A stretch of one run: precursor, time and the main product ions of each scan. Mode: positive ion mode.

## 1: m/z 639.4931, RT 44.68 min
mz,intensity
132.1130,88
176.0854,72
279.1613,75
299.2101,69
309.6841,87
316.7115,84
321.1895,87
332.1396,68
353.2887,69
373.2404,81
377.3969,79
460.3557,69
489.8241,68
496.3323,87
546.2902,68
624.4130,96
637.4839,71
637.4930,100

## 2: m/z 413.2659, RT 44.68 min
mz,intensity
84.8865,44
115.1325,54
119.0831,48
137.0981,52
145.1045,45
149.0884,48
171.1207,44
173.1112,42
201.1633,41
274.1210,41
299.2273,38
328.3923,54
341.1619,58
410.7601,44
411.0906,41
411.2063,85
411.3118,38
413.2648,100

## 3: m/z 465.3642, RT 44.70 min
mz,intensity
138.0585,28
165.1029,31
183.0280,32
185.1242,27
199.1483,31
201.1075,28
233.1229,31
291.0178,30
327.2929,31
336.2641,28
379.2480,33
380.2748,27
422.2956,28
462.3639,31
463.2618,37
463.3144,45
463.3500,46
465.3633,100

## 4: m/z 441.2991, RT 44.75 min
mz,intensity
107.0874,20
109.1051,22
161.0158,19
161.1319,19
172.1134,23
199.0708,25
202.1208,21
257.2247,19
317.1579,22
323.2601,23
377.2384,32
393.1666,24
396.3529,25
397.3888,18
407.1857,20
439.2924,18
439.4049,19
441.2948,100

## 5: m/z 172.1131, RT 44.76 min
mz,intensity
146.0836,30
148.9849,100
149.0692,12
150.9738,77
157.0962,46
158.0922,37
159.0838,45
159.1014,27
160.9653,25
172.1123,69

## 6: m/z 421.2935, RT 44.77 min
mz,intensity
163.0692,25
165.0892,23
167.0418,22
169.1972,23
195.1134,24
233.2012,23
247.2408,23
265.1861,25
355.1771,24
363.2570,22
366.0136,24
371.1925,29
385.4573,24
401.4901,29
405.3601,35
419.1960,22
419.2815,37
421.2883,100

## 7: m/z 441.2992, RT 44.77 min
mz,intensity
111.0815,28
133.1122,26
172.1143,32
178.1772,27
217.2651,27
266.0870,25
342.8004,26
357.1134,23
357.2224,24
363.2078,24
377.2409,39
380.0655,25
399.1754,37
399.3852,25
438.2700,26
439.1654,47
439.3338,39
441.3051,100

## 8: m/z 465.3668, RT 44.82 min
mz,intensity
131.0117,25
148.8874,22
150.0177,24
174.8689,23
177.1190,22
190.1123,23
193.0848,25
216.1402,22
237.1308,24
251.1668,24
268.1660,62
308.2065,22
323.1747,23
327.2303,28
447.1462,26
463.3002,25
463.3434,41
465.3713,100

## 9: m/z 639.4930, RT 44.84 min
mz,intensity
125.0947,50
153.0046,49
218.1158,52
227.0987,51
234.1495,62
248.1610,62
253.1506,54
329.1911,51
346.2437,50
409.2969,61
468.7973,54
471.1240,54
599.4442,55
600.4240,78
611.4566,51
636.4672,63
637.4948,100
637.8342,54

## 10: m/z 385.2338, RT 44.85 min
mz,intensity
167.0058,45
226.1588,40
242.1181,32
258.1228,36
324.3458,27
367.3348,22
382.2764,38
382.2928,21
382.3069,33
383.1068,32
383.2156,30
383.2226,29
383.2702,57
383.3042,39
383.3559,47
383.4065,29
385.2393,100

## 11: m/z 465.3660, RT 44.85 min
mz,intensity
133.0823,49
145.0838,51
172.1157,50
187.0437,53
187.1525,49
190.1212,49
196.0115,56
200.1168,50
231.1365,51
243.2177,44
248.1158,52
395.1800,49
396.3271,58
399.3374,44
446.3450,57
462.2765,47
463.3152,90
463.3430,100

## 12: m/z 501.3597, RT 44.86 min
mz,intensity
193.0854,21
217.1095,24
243.1214,19
243.9189,23
275.2067,20
292.2055,23
310.0428,24
323.3830,19
325.2451,20
397.2061,21
419.1305,18
423.3708,17
437.1297,20
453.3964,21
456.2928,19
499.2993,23
499.3666,93
501.3611,100

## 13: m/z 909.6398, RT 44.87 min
mz,intensity
123.0745,64
208.0062,92
245.1191,59
249.1703,52
283.0232,61
306.2312,54
338.1696,70
357.2183,66
365.9030,58
395.3141,61
460.3454,53
474.1205,53
485.3554,54
528.3454,52
906.9210,53
907.5836,64
907.6186,75
907.6617,100

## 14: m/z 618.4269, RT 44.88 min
mz,intensity
124.0869,28
188.0667,30
213.0938,28
286.9944,29
287.2505,44
287.8406,30
315.2110,30
353.1710,30
375.8515,28
416.3425,32
417.3680,33
531.4351,30
597.4162,34
601.3984,28
615.4731,46
616.4760,63
616.5172,48
618.4359,100

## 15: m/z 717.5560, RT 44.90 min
mz,intensity
101.0734,29
232.1358,38
237.1493,29
268.1726,29
273.8289,32
274.1787,37
293.1846,35
328.2924,29
349.8931,30
455.2941,38
576.5032,35
713.5243,45
714.4291,31
714.5220,76
714.9723,46
715.4904,31
715.5427,58
717.5607,100

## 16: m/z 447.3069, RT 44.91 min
mz,intensity
136.1243,35
172.0584,34
177.0471,33
177.0921,41
185.1303,32
190.1035,43
193.1285,33
216.1419,94
238.1387,32
377.2391,47
381.2858,32
434.1185,36
444.2820,33
444.3198,45
445.1815,41
445.2723,54
445.3016,66
447.3093,100

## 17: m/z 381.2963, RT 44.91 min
mz,intensity
122.0634,26
171.0765,26
172.1136,21
194.0110,17
209.0483,17
211.0425,20
279.1413,28
281.1882,21
308.1987,21
313.1685,17
323.2346,23
359.0338,16
359.1996,24
377.2308,18
378.3297,24
379.1942,21
379.2939,30
381.3012,100

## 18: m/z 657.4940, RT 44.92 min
mz,intensity
262.1944,32
319.2538,32
321.2251,28
322.1845,27
358.1565,27
471.1152,25
481.2975,25
517.3578,32
536.3229,26
546.2298,24
581.3192,23
590.4700,27
612.0529,35
619.3997,32
654.5063,23
655.4913,74
655.5870,29
657.4958,100

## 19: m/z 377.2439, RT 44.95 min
mz,intensity
150.0878,32
202.1146,30
205.0995,27
212.0401,30
213.0460,24
241.0810,40
264.2394,30
293.0915,27
307.0858,31
322.2020,28
355.9319,27
359.1654,25
364.1910,29
375.1440,29
375.2004,29
375.2455,47
375.3046,42
377.2427,100

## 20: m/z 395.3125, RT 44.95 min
mz,intensity
145.0835,9
148.1146,9
185.0607,8
195.1185,9
201.1613,8
227.1881,10
229.1796,8
322.6785,8
327.2285,39
347.2983,8
353.3015,9
355.1837,10
362.6576,10
379.3163,9
392.3096,8
393.2157,10
393.2976,11
395.3144,100

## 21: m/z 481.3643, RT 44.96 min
mz,intensity
124.9432,8
131.0710,11
189.0776,8
218.0742,8
235.0993,9
246.1409,10
254.1476,11
279.0560,9
313.9338,9
348.1474,8
350.6972,9
381.2944,10
438.8852,8
449.1842,8
464.3954,9
478.3289,14
479.3506,35
481.3640,100

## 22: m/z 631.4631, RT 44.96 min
mz,intensity
147.0421,49
216.1444,59
230.1650,46
274.1879,61
293.1576,52
299.1298,54
308.1441,46
313.2868,47
327.2327,51
327.3206,45
328.2364,47
329.2337,71
375.2421,45
519.4672,44
562.5478,44
617.5131,63
628.5805,56
629.4562,100

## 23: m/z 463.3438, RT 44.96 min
mz,intensity
124.9365,94
175.1296,69
176.1072,100
188.8616,69
195.0101,81
198.0990,69
240.1568,81
249.1543,84
306.2273,73
369.7809,82
384.3368,85
393.2328,71
395.3056,76
399.1696,85
455.4854,79
460.2483,81
461.3061,77
461.3820,71

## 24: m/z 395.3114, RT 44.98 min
mz,intensity
133.1024,7
144.0575,6
155.0098,7
161.1320,6
231.1066,8
262.1305,7
304.2707,6
327.2302,25
328.2337,6
328.2739,6
335.2094,7
348.1652,6
362.3501,6
379.3084,11
385.1940,9
391.4202,8
393.1987,13
395.3114,100

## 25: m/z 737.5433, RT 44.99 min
mz,intensity
142.0265,41
154.2038,46
243.8155,44
291.2705,43
309.1390,43
385.2603,56
391.2314,43
397.2007,43
439.2551,52
446.5280,52
588.4276,43
599.4459,65
667.5271,61
733.5236,53
733.5460,45
735.5093,60
735.5460,74
737.5452,100

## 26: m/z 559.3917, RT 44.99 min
mz,intensity
184.0743,41
218.1295,42
249.1255,41
266.2837,70
275.1364,67
287.2057,48
312.1776,41
320.3175,64
418.2094,49
435.3713,42
495.3369,42
502.3405,43
524.3745,45
557.4174,49
557.4348,55
557.4468,74
557.4908,43
559.3868,100

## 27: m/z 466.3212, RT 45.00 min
mz,intensity
77.9341,24
100.1159,33
105.0885,30
172.1213,24
189.1127,32
199.7784,25
248.1065,25
327.2418,30
327.9713,28
339.3760,23
359.3547,30
401.3064,25
424.1796,26
463.2123,23
463.3237,26
463.3630,28
464.3391,25
466.3214,100

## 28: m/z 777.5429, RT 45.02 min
mz,intensity
146.9810,58
205.1598,69
218.1677,55
222.1684,65
279.2347,54
283.1927,59
303.7021,54
331.2275,58
339.2332,71
363.2173,56
497.3072,100
500.3413,89
646.5184,55
695.4839,100
774.5411,61
774.6672,69
775.5021,73
775.5809,79

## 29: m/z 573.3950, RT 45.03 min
mz,intensity
147.0849,17
187.1460,19
216.1309,17
218.1468,14
231.1243,17
243.1991,18
276.1494,17
446.2835,16
473.1119,17
489.3048,16
528.4065,16
565.3315,15
570.3304,15
570.4824,15
570.7056,16
571.2394,41
571.4149,30
573.3894,100

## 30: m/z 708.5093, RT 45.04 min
mz,intensity
335.2176,34
335.2743,24
337.0096,29
339.8079,38
372.2613,25
380.2452,33
439.2027,26
484.3340,25
638.4795,25
639.4976,36
640.4841,35
663.4509,27
705.4740,100
705.5269,45
706.4821,41
706.5676,36
706.9440,36
708.5172,66

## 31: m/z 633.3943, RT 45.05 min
mz,intensity
91.0568,14
188.0253,11
203.1250,12
216.1458,13
299.1201,12
316.1202,12
327.2130,12
337.2683,12
355.2529,12
362.9283,20
394.2643,12
545.4020,12
589.5935,13
630.4051,14
630.4564,13
631.4463,38
631.8723,11
633.3970,100

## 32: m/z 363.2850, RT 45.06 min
mz,intensity
158.9603,78
226.9505,35
251.9825,41
268.3081,50
343.2285,31
347.3149,30
360.3720,34
361.1765,28
361.2386,33
363.2872,100

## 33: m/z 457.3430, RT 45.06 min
mz,intensity
137.1282,24
149.1295,19
165.1595,22
204.1436,18
229.0699,20
294.7515,17
305.2486,20
326.3302,24
368.8617,19
395.3666,25
401.3116,22
413.2617,19
441.2562,20
441.3398,21
455.2298,30
455.3344,33
455.4193,19
457.3380,100

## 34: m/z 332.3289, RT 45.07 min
mz,intensity
193.0131,33
227.1819,100
240.2698,91
241.2743,74
265.0395,60
265.9662,64
267.9643,21
276.1371,62
289.1436,43
308.0845,53
330.1938,81
330.3311,76

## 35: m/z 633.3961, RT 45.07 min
mz,intensity
213.1253,35
226.9512,42
237.1800,34
327.2286,64
349.0530,36
390.2061,44
430.9191,36
516.2158,42
548.5456,38
555.4672,36
566.8804,35
567.3161,36
589.5770,44
611.2729,35
616.2780,39
630.4436,51
631.4526,81
631.4714,100

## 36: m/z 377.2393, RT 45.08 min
mz,intensity
109.1282,45
130.0848,48
157.0243,49
171.0380,36
177.0318,38
188.1053,53
197.9925,32
212.0368,41
227.1280,36
240.0303,30
293.0893,45
297.0514,36
308.1019,48
332.2203,62
375.0608,30
375.1598,46
375.2557,47
377.2405,100

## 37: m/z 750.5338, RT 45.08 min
mz,intensity
149.0015,39
173.1300,49
177.9882,45
270.9738,53
325.2264,42
351.2483,38
362.9262,38
392.2906,42
598.8981,46
634.4070,41
635.3941,38
685.4360,100
686.4341,66
686.4852,41
699.7812,42
709.3730,64
735.7319,50
748.5928,62

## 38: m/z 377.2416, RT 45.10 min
mz,intensity
106.0591,36
115.0538,34
147.0732,42
155.1064,40
164.1140,34
203.0209,48
203.1399,37
240.0363,85
262.1564,37
269.2285,43
281.1721,42
293.0891,48
308.0912,35
321.1403,45
322.2316,37
326.0586,34
375.3319,36
377.2417,100

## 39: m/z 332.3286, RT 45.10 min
mz,intensity
91.0534,30
120.1381,23
130.9843,21
131.0617,28
240.1256,15
240.2603,25
241.2670,23
278.2258,25
284.2279,23
288.0455,23
301.1607,22
309.2091,17
332.3315,100

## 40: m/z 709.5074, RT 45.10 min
mz,intensity
145.1192,23
147.1166,22
200.1272,24
226.9451,22
227.1368,21
244.1604,31
335.2059,28
336.7075,25
337.2879,29
495.2517,32
496.2670,36
639.4847,50
670.4333,24
706.5049,65
706.9474,46
707.4911,30
707.7407,27
709.5142,100

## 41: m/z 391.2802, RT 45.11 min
mz,intensity
149.0329,38
173.0017,12
187.1437,31
205.1286,12
207.1413,30
327.2272,45
329.1790,34
343.0236,13
389.2492,44
391.2799,100

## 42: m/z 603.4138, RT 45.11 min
mz,intensity
164.9123,28
228.1031,31
245.0997,29
264.1822,42
265.9595,33
328.2345,31
334.1364,29
345.2405,27
373.8561,37
465.2419,28
467.3114,25
468.1027,30
593.3098,34
601.3218,27
601.4170,45
601.4404,43
601.4819,27
603.4183,100

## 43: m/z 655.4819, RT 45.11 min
mz,intensity
193.0737,78
218.1532,65
243.1485,76
258.1570,94
306.1085,69
417.1043,73
421.2364,62
471.1276,100
588.5461,96
589.3882,66
591.3498,72
639.5203,65
641.4411,66
651.4274,68
651.9299,91
652.4352,94
653.3986,76
653.5325,84

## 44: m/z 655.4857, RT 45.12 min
mz,intensity
164.0634,47
226.9574,44
239.9227,63
279.2687,47
295.1937,43
312.1115,52
316.2210,41
358.3085,39
481.2689,47
568.4254,38
588.5173,100
589.5773,50
595.4875,42
652.5201,77
653.3624,64
653.4872,76
653.5403,41
653.5771,53

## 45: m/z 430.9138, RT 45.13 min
mz,intensity
135.0436,61
158.8987,51
158.9699,66
185.1365,56
227.0773,48
227.1252,60
228.0882,43
237.1128,44
273.2307,44
351.2486,51
361.1786,46
362.9371,45
375.2133,47
377.2192,48
383.2277,55
403.4798,49
429.3293,52
429.3684,100

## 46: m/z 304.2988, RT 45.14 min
mz,intensity
91.0533,52
117.0683,33
125.1217,45
148.8447,24
148.9806,38
165.0054,26
166.0287,27
177.1308,29
197.7643,24
199.8784,36
212.2423,100
215.7735,15
216.2294,18
220.1652,27
242.1745,28
277.2236,23
297.9862,34
302.1678,34

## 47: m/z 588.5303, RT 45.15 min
mz,intensity
125.1329,49
261.0776,43
270.1646,50
295.2226,46
306.1419,44
310.1665,51
317.2242,44
329.2607,46
359.2524,43
370.9884,47
412.4138,47
435.2750,46
554.8835,47
585.4152,60
585.5319,47
586.4156,100
586.4830,67
586.6343,49

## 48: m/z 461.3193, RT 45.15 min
mz,intensity
115.0247,44
119.0820,33
121.0779,35
165.0386,33
165.0911,37
165.1007,52
171.1327,50
235.9825,34
239.0992,35
242.1467,42
327.2238,58
395.3062,58
396.3165,43
419.1484,33
432.2477,35
458.3128,61
459.2492,100
461.3258,87

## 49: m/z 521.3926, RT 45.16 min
mz,intensity
215.1164,52
217.0430,55
297.1287,60
297.1904,58
300.2284,54
310.2226,57
337.0712,51
348.1827,49
420.3420,60
443.1720,81
462.2391,76
463.2357,46
475.2574,50
518.2993,63
518.3563,58
518.8109,68
519.3517,100
519.3834,79

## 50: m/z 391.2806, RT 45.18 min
mz,intensity
149.0288,34
157.1046,53
169.8886,32
178.9878,29
219.0921,28
234.1071,39
242.1616,30
253.1476,21
293.0836,27
309.0707,33
319.1956,38
327.2245,30
331.2655,37
372.2295,34
388.2187,26
389.2066,45
389.2671,57
391.2859,100

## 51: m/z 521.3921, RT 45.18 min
mz,intensity
116.0547,37
142.0226,29
142.9411,34
164.9284,32
239.1479,37
255.2845,28
314.0616,34
392.1582,37
406.3779,34
408.2118,34
440.9677,32
453.3463,30
488.3435,37
518.3162,34
519.3611,37
519.3977,52
519.7885,40
521.3986,100

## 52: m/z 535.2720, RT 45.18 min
mz,intensity
164.0028,22
165.0931,21
211.9955,22
242.1673,25
292.1924,22
401.2433,22
416.2133,20
437.2551,20
491.2588,26
492.3347,28
513.5016,21
532.3539,38
532.8671,31
533.2610,100
533.3740,46
533.4196,24
533.4393,24
535.2753,53

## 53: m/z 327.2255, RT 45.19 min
mz,intensity
105.0702,11
180.8967,1
214.7888,12
265.1105,4
266.2579,9
310.1854,14
324.7386,7
325.1565,6
325.2730,19
327.2279,100

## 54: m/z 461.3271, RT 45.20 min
mz,intensity
116.0499,40
127.0388,46
135.1219,47
156.0837,36
165.0860,45
204.7955,44
292.2590,38
393.2242,38
404.7061,45
421.3489,68
424.1512,36
426.8008,39
441.3707,43
445.2979,43
458.2984,63
459.2527,77
459.3896,42
461.3255,100

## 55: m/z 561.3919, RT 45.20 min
mz,intensity
178.1605,24
204.1217,30
214.1219,26
218.0915,27
260.2859,27
301.2159,25
370.2010,25
385.1825,24
408.2581,24
493.2461,24
497.3262,24
515.4069,25
543.3660,26
545.4505,26
559.1417,24
559.4014,100
559.6078,33
561.3876,85

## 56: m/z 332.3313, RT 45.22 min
mz,intensity
91.0571,40
119.0822,21
120.0857,16
122.9969,30
129.9826,27
189.0827,29
199.2084,14
200.1454,32
219.0174,26
230.9314,28
240.2596,26
321.3861,30
330.2002,28
330.2765,26
330.6886,13
332.3315,100

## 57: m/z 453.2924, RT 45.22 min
mz,intensity
118.0656,66
205.0488,65
219.2146,62
265.0522,58
287.1383,56
308.2167,59
313.2747,59
326.2165,83
327.1473,72
338.3074,56
387.2065,62
393.3384,54
409.0217,59
422.2980,58
438.2264,69
450.3057,61
451.3140,61
451.3539,100

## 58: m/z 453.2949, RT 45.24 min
mz,intensity
123.1160,16
135.1242,21
144.0790,22
177.1084,16
187.1273,20
203.1257,19
282.2892,17
339.2737,18
348.4288,24
368.3439,16
408.9574,19
413.2471,19
413.2754,26
450.2675,30
450.3023,28
451.3394,23
451.3690,21
453.2957,100

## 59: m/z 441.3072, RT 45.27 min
mz,intensity
104.0597,53
150.0912,100
163.0714,44
171.1134,58
178.0853,56
189.1648,96
213.0903,42
227.1818,45
233.2186,42
235.2118,54
293.3173,51
311.1212,67
381.3250,45
399.3876,42
425.4013,45
438.3349,43
438.3849,41
439.3055,40

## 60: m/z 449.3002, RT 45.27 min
mz,intensity
84.0807,41
149.1349,36
161.0791,40
165.0707,34
202.1210,41
214.1104,36
216.1292,37
217.1295,47
231.1431,34
235.9321,39
335.7086,34
395.2656,47
446.3277,34
446.3939,39
447.2341,35
447.3034,34
447.3631,64
449.3001,100

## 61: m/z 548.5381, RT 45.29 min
mz,intensity
124.0798,59
137.0657,74
178.1630,60
224.1434,60
226.1218,61
232.1354,68
250.1307,68
264.2730,59
284.2924,62
476.2264,76
501.2668,60
503.2272,100
504.2509,61
535.2949,62
545.8262,88
546.1793,72
546.3048,59
546.4983,59

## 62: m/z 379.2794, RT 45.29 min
mz,intensity
87.9047,34
145.9610,11
147.8288,43
174.9844,75
199.1409,68
240.0360,74
317.0375,74
321.2718,57
340.3621,83
369.9138,70
377.2374,100
377.3075,81

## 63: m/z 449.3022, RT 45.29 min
mz,intensity
158.0897,40
162.0925,52
199.0203,41
230.1613,55
293.0921,42
327.7264,44
379.2850,35
389.2159,35
424.8760,37
429.3388,36
431.2556,37
432.3766,35
447.1162,36
447.2555,100
447.2670,40
447.2814,80
447.3134,71
447.3494,39

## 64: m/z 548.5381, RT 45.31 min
mz,intensity
137.0627,53
156.1747,53
240.1366,57
268.1252,56
272.1614,52
282.2719,51
381.1541,87
476.2111,67
478.2036,53
503.1914,65
503.2481,53
509.2694,76
545.3404,51
545.3729,57
545.3888,100
545.5103,51
546.3208,81
546.4023,81

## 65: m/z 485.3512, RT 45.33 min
mz,intensity
162.0969,18
186.1295,17
187.0312,21
218.1579,16
220.0682,13
233.1080,15
254.1395,17
324.1997,18
376.9903,18
421.3078,16
438.3992,15
470.3315,18
482.3534,16
482.8199,22
483.3457,34
483.3823,15
483.3984,24
485.3481,100

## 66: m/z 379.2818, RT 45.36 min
mz,intensity
147.0896,35
182.9613,33
183.9794,55
184.0361,35
213.1070,47
240.0386,36
305.2037,41
307.1800,50
332.2009,52
339.1739,33
362.2622,33
363.2848,43
376.6938,42
377.1600,34
377.1832,100
377.2343,36
377.2730,41
377.3657,34

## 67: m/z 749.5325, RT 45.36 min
mz,intensity
182.9344,44
263.2449,45
265.2522,48
285.2840,46
289.1797,61
393.2664,58
400.1735,55
415.2654,56
503.3068,43
540.8195,61
570.2066,46
610.3908,48
685.4489,52
715.4084,55
746.5572,43
747.5526,64
747.6001,44
749.5239,100

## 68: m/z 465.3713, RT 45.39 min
mz,intensity
168.0803,36
173.1344,45
187.0966,41
200.1123,45
219.0960,33
275.1585,35
341.2089,38
393.3645,40
405.2126,35
419.1803,36
421.3489,39
426.1584,36
427.3908,34
432.2759,35
453.3253,35
457.5433,57
463.3187,33
463.3491,100

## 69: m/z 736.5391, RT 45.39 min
mz,intensity
164.0242,52
246.1457,66
277.1444,66
321.1674,52
325.1960,57
341.9623,56
386.7474,65
428.3286,54
584.4240,58
599.4435,59
664.4296,67
666.4411,52
670.6300,53
732.4719,97
732.5045,70
733.4318,63
733.5067,53
733.5689,100

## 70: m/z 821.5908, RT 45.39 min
mz,intensity
73.0452,43
131.0839,40
141.0514,39
159.0658,40
161.1082,52
184.0790,48
217.2047,52
286.1004,39
363.2957,62
431.3752,42
432.3090,40
547.3353,39
754.5462,40
817.6943,73
818.5441,52
819.5682,88
819.6799,41
821.5833,100

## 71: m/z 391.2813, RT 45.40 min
mz,intensity
133.0949,14
141.0159,18
172.1076,14
183.0982,13
213.9900,12
233.1476,11
280.9675,16
324.2571,11
327.2340,33
331.2443,15
331.2732,15
336.2318,17
344.2531,14
351.2501,11
357.2455,14
389.2578,13
389.3022,20
391.2850,100

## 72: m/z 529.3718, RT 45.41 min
mz,intensity
124.9380,11
135.1167,12
147.1038,11
198.9734,11
216.9789,10
297.2829,10
327.2167,18
372.2720,12
397.3219,11
402.4593,10
432.3142,12
456.3402,11
463.0591,12
512.3588,14
525.9399,12
527.3258,18
527.3431,13
529.3689,100

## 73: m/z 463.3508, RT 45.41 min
mz,intensity
137.0815,46
178.0933,79
192.1207,50
211.1027,46
220.1125,56
259.1183,47
280.2147,49
308.2079,47
319.2104,69
327.2331,92
328.2276,100
354.2195,50
393.1869,65
395.2329,50
397.2466,63
405.3005,56
460.2664,55
460.7941,69

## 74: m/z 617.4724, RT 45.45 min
mz,intensity
181.0032,39
275.1193,37
305.1447,47
317.1715,43
337.2310,39
466.3048,54
565.2888,41
573.6830,41
597.2330,37
600.4883,43
602.4341,38
604.5150,37
614.3324,37
615.4135,68
615.4819,67
615.4923,51
615.9500,38
617.4759,100

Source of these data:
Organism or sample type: Mus musculus
MS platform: maXis
Study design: Mass spectrometry of mouse samples from a maternal immune stimulation model of autism. Samples cover feces, intestine, cecum, brain and serum, plus plant feed and control runs.
Material: cecum
Title: Autism MIA mouse model 20140808
